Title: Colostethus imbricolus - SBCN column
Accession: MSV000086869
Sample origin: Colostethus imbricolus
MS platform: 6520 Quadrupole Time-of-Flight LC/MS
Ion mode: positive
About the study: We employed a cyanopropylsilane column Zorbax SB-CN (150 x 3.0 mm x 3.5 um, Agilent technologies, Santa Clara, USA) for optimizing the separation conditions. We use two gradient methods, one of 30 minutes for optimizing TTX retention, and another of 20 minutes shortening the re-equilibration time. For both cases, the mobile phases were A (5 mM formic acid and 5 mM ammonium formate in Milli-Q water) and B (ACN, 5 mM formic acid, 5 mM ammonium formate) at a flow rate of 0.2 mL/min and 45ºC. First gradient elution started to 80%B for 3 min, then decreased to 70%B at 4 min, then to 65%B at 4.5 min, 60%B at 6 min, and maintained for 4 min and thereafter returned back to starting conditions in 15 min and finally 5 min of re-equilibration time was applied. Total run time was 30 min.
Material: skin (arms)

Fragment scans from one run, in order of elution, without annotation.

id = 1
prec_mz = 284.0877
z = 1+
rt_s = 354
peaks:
	43.059 : 24
	45.037 : 41
	60.082 : 55
	79.058 : 25
	93.080 : 15
	113.103 : 12
	114.097 : 100
	115.104 : 8
	137.051 : 19
	206.186 : 6
$$$$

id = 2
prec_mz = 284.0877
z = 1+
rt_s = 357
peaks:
	43.056 : 58
	55.056 : 56
	69.069 : 20
	69.095 : 8
	79.052 : 79
	81.057 : 32
	81.097 : 5
	96.080 : 16
	97.070 : 14
	97.096 : 5
	100.110 : 21
	114.094 : 100
	115.091 : 19
	176.146 : 10
$$$$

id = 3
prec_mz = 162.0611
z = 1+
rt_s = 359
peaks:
	44.047 : 53
	44.084 : 6
	45.058 : 15
	58.067 : 100
	58.121 : 4
	58.138 : 5
$$$$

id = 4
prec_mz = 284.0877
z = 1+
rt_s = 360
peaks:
	54.037 : 22
	57.076 : 36
	69.071 : 99
	79.056 : 40
	96.083 : 79
	97.064 : 6
	114.095 : 100
	115.991 : 3
	225.203 : 10
$$$$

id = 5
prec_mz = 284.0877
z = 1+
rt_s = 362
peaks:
	43.056 : 33
	69.071 : 20
	79.054 : 70
	96.083 : 75
	96.133 : 6
	97.086 : 54
	114.094 : 100
	114.151 : 8
$$$$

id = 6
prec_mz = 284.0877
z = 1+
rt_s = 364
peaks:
	71.083 : 7
	79.056 : 33
	79.102 : 2
	96.080 : 32
	114.092 : 100
	225.203 : 3
$$$$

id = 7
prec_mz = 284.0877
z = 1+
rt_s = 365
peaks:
	41.038 : 13
	45.059 : 35
	55.019 : 35
	55.055 : 5
	57.069 : 33
	60.083 : 28
	64.927 : 4
	69.070 : 41
	96.075 : 55
	113.108 : 8
	114.091 : 100
	115.092 : 22
	184.113 : 32
	184.238 : 3
$$$$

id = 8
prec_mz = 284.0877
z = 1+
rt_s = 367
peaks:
	41.038 : 19
	43.057 : 7
	44.016 : 25
	44.051 : 4
	44.071 : 3
	60.079 : 18
	69.073 : 22
	79.056 : 23
	114.091 : 100
	122.094 : 5
	204.177 : 4
	204.213 : 3
$$$$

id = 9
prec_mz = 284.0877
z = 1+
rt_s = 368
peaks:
	60.083 : 15
	67.057 : 18
	67.080 : 6
	69.071 : 28
	96.084 : 5
	112.078 : 26
	114.093 : 100
	115.098 : 7
	147.119 : 11
	206.200 : 5
$$$$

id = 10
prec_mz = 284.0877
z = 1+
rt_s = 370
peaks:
	46.033 : 8
	55.057 : 32
	58.068 : 11
	79.054 : 7
	79.078 : 3
	96.083 : 24
	96.127 : 3
	113.106 : 28
	114.094 : 100
$$$$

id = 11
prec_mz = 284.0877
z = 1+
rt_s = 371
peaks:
	44.015 : 14
	52.054 : 3
	69.071 : 75
	79.051 : 17
	95.085 : 15
	96.083 : 13
	105.065 : 17
	113.110 : 22
	113.144 : 5
	114.093 : 100
	115.094 : 21
	178.148 : 12
	204.192 : 8
	206.186 : 7
$$$$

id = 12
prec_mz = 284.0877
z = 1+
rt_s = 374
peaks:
	43.055 : 17
	68.049 : 13
	69.043 : 3
	69.068 : 13
	71.088 : 25
	73.066 : 5
	79.054 : 14
	86.098 : 10
	86.121 : 4
	96.082 : 19
	114.094 : 100
	116.092 : 4
	131.084 : 12
$$$$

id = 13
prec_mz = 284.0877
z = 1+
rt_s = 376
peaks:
	43.059 : 9
	96.083 : 9
	96.113 : 3
	97.060 : 14
	109.103 : 14
	113.101 : 3
	114.091 : 100
	206.172 : 8
$$$$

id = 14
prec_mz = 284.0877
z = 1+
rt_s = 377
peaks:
	57.070 : 36
	58.038 : 40
	69.070 : 100
	79.056 : 16
	86.095 : 26
	96.082 : 86
	97.061 : 8
	114.092 : 84
	138.874 : 20
	142.932 : 5
$$$$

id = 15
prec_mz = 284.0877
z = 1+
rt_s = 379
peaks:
	44.016 : 42
	60.083 : 17
	69.073 : 34
	96.081 : 26
	97.067 : 11
	113.113 : 56
	114.093 : 100
	204.174 : 51
	204.237 : 5
$$$$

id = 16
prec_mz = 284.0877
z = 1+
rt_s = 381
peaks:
	88.077 : 12
	96.081 : 78
	98.100 : 17
	113.107 : 20
	113.134 : 6
	114.093 : 100
	166.152 : 3
	228.165 : 21
$$$$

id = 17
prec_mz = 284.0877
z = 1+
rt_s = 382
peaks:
	55.053 : 48
	79.053 : 12
	113.117 : 16
	114.095 : 100
	199.112 : 10
$$$$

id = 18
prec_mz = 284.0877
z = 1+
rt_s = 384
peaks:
	43.057 : 11
	55.054 : 18
	60.084 : 20
	69.076 : 9
	77.038 : 6
	79.054 : 14
	96.080 : 20
	114.092 : 100
	114.873 : 3
	115.098 : 22
	204.170 : 6
$$$$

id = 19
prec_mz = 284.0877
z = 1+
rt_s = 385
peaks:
	55.054 : 10
	60.082 : 11
	62.928 : 16
	62.959 : 3
	96.085 : 22
	114.092 : 100
	115.111 : 2
$$$$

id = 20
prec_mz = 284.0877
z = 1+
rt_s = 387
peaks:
	57.071 : 16
	69.068 : 58
	70.074 : 24
	71.085 : 21
	79.055 : 22
	96.082 : 91
	96.132 : 5
	107.088 : 10
	114.093 : 100
	126.125 : 32
	209.177 : 28
$$$$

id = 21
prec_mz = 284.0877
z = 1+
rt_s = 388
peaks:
	41.042 : 3
	55.053 : 22
	73.035 : 11
	95.036 : 5
	96.079 : 56
	113.109 : 5
	114.094 : 100
	114.901 : 5
	137.036 : 3
	209.106 : 4
$$$$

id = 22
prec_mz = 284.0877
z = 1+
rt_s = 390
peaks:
	44.013 : 7
	46.032 : 14
	55.060 : 39
	57.079 : 5
	69.069 : 74
	79.056 : 10
	80.064 : 44
	80.115 : 4
	114.093 : 100
	114.143 : 8
	115.093 : 24
	169.045 : 19
	169.115 : 4
	191.160 : 12
	204.170 : 13
$$$$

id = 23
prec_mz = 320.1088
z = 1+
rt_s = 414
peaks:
	45.033 : 100
	45.066 : 9
	89.059 : 19
	121.109 : 10
	176.211 : 5
$$$$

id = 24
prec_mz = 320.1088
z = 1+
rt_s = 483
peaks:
	45.035 : 100
	45.070 : 7
	71.084 : 17
	107.071 : 35
	107.107 : 12
	133.838 : 7
	142.166 : 24
	303.181 : 19
$$$$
